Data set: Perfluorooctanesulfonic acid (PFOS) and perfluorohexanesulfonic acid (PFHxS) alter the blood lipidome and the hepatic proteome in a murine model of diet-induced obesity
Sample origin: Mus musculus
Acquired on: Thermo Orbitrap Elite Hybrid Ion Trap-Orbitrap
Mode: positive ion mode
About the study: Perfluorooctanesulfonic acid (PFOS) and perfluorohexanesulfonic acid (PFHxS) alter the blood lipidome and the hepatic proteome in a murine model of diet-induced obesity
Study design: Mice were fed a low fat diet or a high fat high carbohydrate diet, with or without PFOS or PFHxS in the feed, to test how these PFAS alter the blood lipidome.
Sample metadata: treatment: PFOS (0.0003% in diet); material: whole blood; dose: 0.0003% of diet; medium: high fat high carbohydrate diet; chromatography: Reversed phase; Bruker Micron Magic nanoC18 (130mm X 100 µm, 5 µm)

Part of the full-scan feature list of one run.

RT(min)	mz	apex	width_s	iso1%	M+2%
3.15	540.158	1.4e3	30	-	-
3.15	576.121	1.2e3	13	89	-
3.15	630.191	1.1e3	16	-	-
3.15	476.199	1.0e3	23	-	-
3.20	1128.314	1.2e4	24	98	90
3.20	980.277	4.3e3	22	74	51
3.20	1227.299	2.3e3	22	-	-
3.20	1081.260	2.0e3	21	-	-
3.20	1134.268	1.9e3	22	95	67
3.20	1300.318	1.7e3	22	108	-
3.20	1133.267	1.5e3	18	-	-
3.20	689.158	1.5e3	35	47	-
3.20	624.236	1.4e3	30	-	-
3.20	575.122	1.2e3	18	-	-
3.20	419.316	1.1e3	16	-	-
3.20	637.093	1.0e3	26	-	-
3.27	1054.296	1.4e3	18	104	75
3.27	1368.381	1.2e3	22	-	-
3.27	375.077	1.1e3	32	-	-
3.30	577.126	1.2e4	62	41	31
3.30	653.124	2.2e3	65	49	40
3.30	1333.345	1.2e3	24	126	-
3.30	448.099	1.1e3	26	-	-
3.30	432.068	9.8e2	22	-	-
3.32	1037.269	1.9e4	28	98	83
3.32	963.251	1.1e4	28	95	73
3.32	1185.307	8.1e3	30	103	98
3.32	889.232	7.1e3	28	77	59
3.32	1259.326	5.4e3	28	114	110
3.32	741.195	5.2e3	28	-	-
3.32	742.195	4.1e3	24	57	24
3.32	799.182	4.0e3	30	71	-
3.32	651.145	3.3e3	25	-	-
3.32	467.043	3.0e3	7	-	-
3.32	452.944	2.4e3	6	-	-
3.32	1335.344	2.1e3	22	53	-
3.32	461.026	1.3e3	7	-	-
3.32	364.945	1.3e3	7	-	-
3.32	669.155	1.2e3	26	67	-
3.32	725.164	1.2e3	28	62	-
